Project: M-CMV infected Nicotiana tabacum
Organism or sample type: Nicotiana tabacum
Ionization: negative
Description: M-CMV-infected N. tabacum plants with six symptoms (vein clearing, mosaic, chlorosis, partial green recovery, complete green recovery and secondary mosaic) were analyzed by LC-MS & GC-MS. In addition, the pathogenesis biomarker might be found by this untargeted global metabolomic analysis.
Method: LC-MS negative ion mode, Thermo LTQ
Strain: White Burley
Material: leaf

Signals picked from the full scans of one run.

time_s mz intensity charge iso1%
258 409.2 1.0e3 - -
258 419.0 1.0e3 - -
258 483.2 9.4e2 - -
258 452.5 9.2e2 - -
258 335.4 9.0e2 - -
258 258.3 8.6e2 - -
258 664.9 7.2e2 - -
259 399.2 5.6e3 - -
259 967.3 5.0e3 1 48
259 88.1 3.8e3 - -
259 250.9 2.6e3 - -
259 337.2 1.2e3 - -
259 522.9 7.1e2 - -
259 484.4 6.9e2 - -
259 349.2 2.5e3 - -
259 342.6 1.2e3 - -
259 196.1 7.9e2 - -
259 346.3 6.7e2 - -
260 334.7 1.3e3 - -
260 267.0 1.2e3 - -
260 324.2 1.0e3 - -
260 770.6 8.9e2 - -
260 303.3 8.5e2 - -
260 408.7 8.5e2 - -
260 374.5 6.7e2 - -
260 462.8 6.6e2 - -
260 395.0 6.6e2 - -
260 488.5 1.1e3 - -
260 487.5 1.0e3 - -
260 309.0 8.3e2 - -
260 407.2 7.6e2 - -
260 252.1 7.3e2 - -
261 643.4 3.9e3 1 51
261 382.9 3.0e3 - -
261 559.5 2.5e3 1 32
261 471.1 2.5e3 1 41
261 359.1 1.6e3 - -
261 818.4 1.2e3 - -
261 571.4 8.0e2 - -
261 717.3 7.4e2 - -
261 437.5 6.7e2 - -
261 257.1 2.6e3 - -
261 313.1 1.9e3 - -
261 470.6 1.3e3 - -
261 449.3 1.2e3 - -
261 373.5 9.5e2 - -
261 661.4 9.4e2 - -
261 381.1 6.5e2 - -
262 250.6 3.2e3 - -
262 236.9 1.4e3 - -
262 372.7 1.2e3 - -
262 662.6 1.0e3 - -
262 629.5 9.7e2 - -
262 687.5 1.9e3 - -
262 142.2 1.4e3 - -
262 445.3 1.2e3 - -
262 435.4 1.1e3 - -
262 536.8 7.4e2 - -
262 469.1 7.1e2 - -
263 228.3 1.6e3 - -
263 761.4 1.6e3 1 60
263 236.4 1.3e3 - -
263 292.3 7.6e2 - -
263 835.4 4.0e3 1 48
263 715.3 2.6e3 - -
263 371.1 2.2e3 - -
263 454.5 1.0e3 - -
263 290.8 7.2e2 - -
263 358.3 6.9e2 - -
263 817.5 6.8e2 - -
264 349.2 3.6e3 - -
264 368.3 2.8e3 - -
264 370.4 1.2e3 - -
264 372.4 1.2e3 - -
264 846.4 1.1e3 - -
264 731.2 8.3e2 - -
264 579.2 1.5e3 - -
264 518.6 1.4e3 - -
264 409.3 1.2e3 - -
264 392.3 8.8e2 - -
264 460.1 7.1e2 - -
265 681.5 4.7e3 1 60
265 367.1 2.3e3 - -
265 725.6 1.2e3 - -
265 786.6 1.2e3 1 55
265 704.3 9.5e2 - -
265 450.5 9.4e2 - -
265 564.4 8.1e2 - -
265 808.4 7.6e2 - -
265 661.9 7.3e2 - -
265 497.3 7.2e2 - -
265 565.3 6.7e2 - -
265 365.1 3.8e3 1 36
265 434.9 3.5e3 - -
265 391.4 1.5e3 - -
265 444.5 8.3e2 - -
265 747.5 7.6e2 - -
265 624.7 6.7e2 - -
266 341.3 4.1e3 1 29
266 176.2 1.6e3 - -
266 671.6 1.3e3 1 45
266 394.8 8.2e2 - -
266 562.9 7.8e2 - -
266 693.6 6.9e2 - -
266 825.3 5.6e3 1 53
266 401.4 5.0e3 - -
266 847.5 2.9e3 1 47
266 869.5 1.6e3 - -
266 425.3 1.2e3 - -
266 931.2 1.1e3 - -
266 863.2 9.7e2 - -
266 864.6 9.2e2 - -
266 842.4 7.9e2 - -
267 225.2 2.0e3 - -
267 280.6 1.4e3 - -
267 960.9 8.1e2 - -
267 319.7 8.0e2 - -
267 224.4 7.8e2 - -
267 715.2 3.7e3 1 48
267 315.2 1.2e3 - -
267 363.2 9.1e2 - -
267 232.0 9.0e2 - -
267 507.0 7.1e2 - -
268 569.0 3.7e3 1 25
268 390.4 1.4e3 - -
268 591.2 9.2e2 1 58
268 335.4 8.7e2 - -
268 388.8 8.5e2 - -
268 518.2 6.7e2 - -
268 465.3 1.4e3 1 45
268 373.1 1.4e3 - -
268 437.2 1.0e3 - -
268 807.5 8.8e2 - -
268 486.9 7.4e2 - -
268 476.4 7.2e2 - -
268 433.1 7.0e2 - -
268 587.9 7.0e2 - -
268 598.8 6.7e2 - -
268 568.3 6.5e2 - -
268 351.3 2.2e3 - -
268 362.3 1.5e3 - -
268 375.3 1.2e3 - -
268 474.4 9.4e2 - -
268 689.5 7.3e2 - -
268 306.2 7.2e2 - -
268 404.1 6.5e2 - -
269 118.1 2.0e3 - -
269 356.4 1.3e3 - -
269 701.6 7.7e2 - -
269 416.3 7.5e2 - -
269 475.3 7.4e2 - -
269 707.5 6.9e2 - -
269 819.3 6.6e2 - -
269 395.1 3.1e3 1 26
269 447.3 1.8e3 - -
269 267.2 1.6e3 - -
269 287.1 9.8e2 - -
269 337.2 9.6e2 - -
269 477.4 8.0e2 - -
269 512.9 7.6e2 - -
269 471.2 7.0e2 - -
269 582.3 6.9e2 - -
269 461.3 6.7e2 - -
270 307.2 2.6e3 - -
270 111.0 1.7e3 - -
270 305.2 1.3e3 - -
270 301.2 1.1e3 - -
270 519.5 1.1e3 - -
270 344.3 1.1e3 - -
270 259.1 8.8e2 - -
270 659.5 7.6e2 - -
270 532.7 7.3e2 - -
270 575.6 7.0e2 - -
270 573.4 2.2e3 1 48
270 286.3 1.0e3 - -
270 497.2 9.6e2 - -
270 886.5 8.8e2 - -
270 421.1 8.8e2 - -
270 418.4 7.4e2 - -
270 685.2 7.1e2 - -
270 296.3 6.6e2 - -
271 801.3 1.9e3 - -
271 372.2 9.6e2 - -
271 723.2 9.4e2 - -
271 500.6 8.8e2 - -
271 336.1 8.3e2 - -
271 377.1 8.2e2 - -
271 248.2 7.8e2 - -
271 535.2 7.4e2 - -
271 727.2 7.2e2 - -
271 439.0 6.8e2 - -
271 409.3 2.0e3 - -
271 417.2 1.1e3 - -
271 499.1 1.0e3 - -
271 498.4 9.9e2 - -
271 713.1 9.6e2 - -
271 479.3 9.4e2 - -
271 432.6 9.1e2 - -
271 629.4 8.7e2 - -
271 657.4 8.0e2 - -
271 643.5 8.0e2 - -
271 478.4 8.0e2 - -
271 394.5 7.9e2 - -
271 390.1 7.1e2 - -
271 851.6 6.8e2 - -
272 465.3 2.6e3 - -
272 440.6 1.4e3 - -
272 621.2 1.1e3 - -
272 622.5 9.6e2 - -
272 641.3 8.7e2 - -
272 86.1 1.5e3 - -
272 472.5 9.4e2 - -
272 206.2 9.4e2 - -
272 455.1 9.3e2 - -
272 620.7 7.2e2 - -
272 384.4 7.1e2 - -
272 628.0 6.6e2 - -
273 519.4 1.1e3 - -
273 473.3 1.1e3 1 34
273 448.5 1.0e3 - -
273 751.4 7.8e2 - -
273 309.2 6.0e3 - -
273 343.3 3.5e3 - -
273 310.4 2.3e3 - -
273 321.3 1.9e3 - -
273 319.5 1.7e3 - -
273 738.5 1.1e3 - -
273 411.2 9.5e2 - -
273 726.5 8.7e2 - -
273 647.0 8.6e2 - -
273 277.1 8.4e2 - -
273 673.4 6.9e2 - -
274 307.2 2.9e3 - -
274 111.1 2.3e3 - -
274 771.5 1.5e3 1 64
274 263.2 1.3e3 - -
274 499.4 1.3e3 - -
274 392.6 1.0e3 - -
274 404.5 8.4e2 - -
274 322.5 7.4e2 - -
274 427.1 6.6e2 - -
274 285.3 1.9e3 - -
274 537.4 1.4e3 - -
274 522.4 1.3e3 - -
274 230.1 1.1e3 - -
274 525.2 9.8e2 - -
274 483.2 9.6e2 - -
274 588.6 9.3e2 - -
274 314.2 8.2e2 - -
274 575.6 7.9e2 - -
274 567.8 7.4e2 - -
274 680.3 7.0e2 - -
274 681.2 7.0e2 - -
274 414.1 6.9e2 - -
274 520.5 6.9e2 - -
274 216.2 6.7e2 - -
275 349.3 4.4e3 - -
275 523.0 2.7e3 1 47
275 350.3 1.8e3 - -
275 323.2 1.6e3 - -
275 299.2 1.5e3 - -
275 561.3 1.1e3 - -
275 818.2 8.8e2 - -
275 304.5 8.5e2 - -
275 570.1 8.2e2 - -
275 434.2 8.1e2 - -
275 833.7 7.6e2 - -
275 429.3 1.8e3 1 45
275 715.3 1.6e3 - -
275 589.3 1.0e3 - -
275 433.1 1.0e3 - -
275 451.3 9.2e2 - -
275 441.0 8.9e2 - -
275 672.4 7.8e2 - -
275 561.8 7.2e2 - -
275 674.7 6.8e2 - -
276 136.1 2.4e3 - -
276 264.9 1.3e3 - -
276 273.1 1.2e3 - -
276 617.7 1.0e3 - -
276 453.3 9.8e2 - -
276 459.3 8.1e2 - -
276 454.2 6.7e2 - -
276 701.4 6.5e2 - -
276 385.2 1.8e3 - -
276 272.8 1.7e3 - -
276 675.5 8.4e2 - -
276 581.2 7.7e2 - -
276 416.1 7.6e2 - -
276 593.4 7.2e2 - -
276 464.4 7.0e2 - -
276 485.3 6.9e2 - -
277 250.8 3.6e3 - -
277 341.2 3.3e3 - -
277 539.4 1.9e3 - -
277 334.8 1.9e3 - -
277 383.2 1.5e3 - -
277 452.4 8.7e2 - -
277 468.9 8.2e2 - -
277 555.6 7.1e2 - -
277 657.8 7.0e2 - -
277 420.7 7.0e2 - -
277 334.5 1.9e3 - -
277 462.3 7.8e2 - -
277 857.2 7.1e2 - -
278 356.6 2.3e3 - -
278 462.5 1.1e3 - -
278 691.2 8.2e2 1 59
278 744.8 8.0e2 - -
278 366.2 7.5e2 - -
278 607.8 7.4e2 - -
278 431.4 7.3e2 - -
278 579.4 5.6e3 1 49
278 144.2 3.1e3 - -
278 582.5 1.8e3 - -
278 96.2 1.4e3 - -
278 252.5 1.0e3 - -
278 477.1 7.7e2 - -
278 449.0 7.7e2 - -
278 653.0 7.4e2 - -
278 375.8 6.7e2 - -
279 584.1 2.5e3 1 44
279 395.1 1.8e3 - -
279 289.0 1.7e3 - -
279 605.0 9.7e2 - -
279 266.5 9.7e2 - -
279 493.3 7.8e2 - -
279 607.0 6.9e2 - -
279 564.6 6.6e2 - -
279 642.5 1.2e3 1 58
279 280.4 1.1e3 - -
279 439.2 9.6e2 - -
279 485.0 9.5e2 - -
279 396.1 8.3e2 - -
279 628.9 8.2e2 - -
279 546.6 6.7e2 - -
280 343.2 3.0e3 - -
280 247.0 1.2e3 - -
280 536.4 1.1e3 - -
280 405.1 9.3e2 - -
280 674.3 8.8e2 - -
280 386.6 8.1e2 - -
280 429.0 7.8e2 - -
280 835.4 7.2e2 - -
280 713.7 6.7e2 - -
280 146.0 5.0e3 - -
280 639.4 9.7e2 - -
280 354.4 7.6e2 - -
280 277.1 7.2e2 - -
280 322.7 6.9e2 - -
280 324.2 6.6e2 - -
281 372.6 1.4e3 - -
281 407.2 9.1e2 - -
281 602.4 7.9e2 - -
281 482.9 7.3e2 - -
281 174.2 4.4e3 - -
281 555.3 4.4e3 1 32
281 747.4 1.9e3 1 72
281 641.5 1.3e3 - -
281 578.5 9.5e2 - -
281 577.3 9.2e2 - -
281 414.9 8.8e2 - -
281 363.0 8.4e2 - -
281 665.5 8.2e2 - -
282 238.6 1.1e3 - -
282 548.7 7.4e2 - -
282 416.2 7.2e2 - -
282 718.5 6.7e2 - -
282 289.2 6.6e2 - -
282 846.2 6.5e2 - -
282 699.0 5.1e3 1 37
282 453.4 1.5e3 - -
282 367.2 1.4e3 - -
282 597.5 1.4e3 - -
282 539.2 8.8e2 - -
282 203.1 8.4e2 - -
282 438.7 7.9e2 - -
282 617.4 7.1e2 - -
283 217.1 4.7e3 1 20
283 239.0 2.4e3 - -
283 278.7 2.0e3 - -
283 459.2 8.2e2 - -
283 458.5 7.0e2 - -
283 209.1 3.1e3 - -
283 250.9 3.0e3 - -
283 337.3 1.8e3 - -
283 483.3 1.7e3 - -
283 565.3 1.4e3 - -
283 683.7 1.1e3 1 70
283 558.9 9.4e2 - -
283 389.0 9.0e2 - -
283 230.0 8.4e2 - -
283 566.5 8.2e2 - -
283 210.1 8.2e2 - -
283 418.2 7.9e2 - -
283 387.8 7.4e2 - -
283 425.1 7.2e2 - -
284 499.5 1.5e3 - -
284 321.2 1.1e3 - -
284 484.2 9.3e2 - -
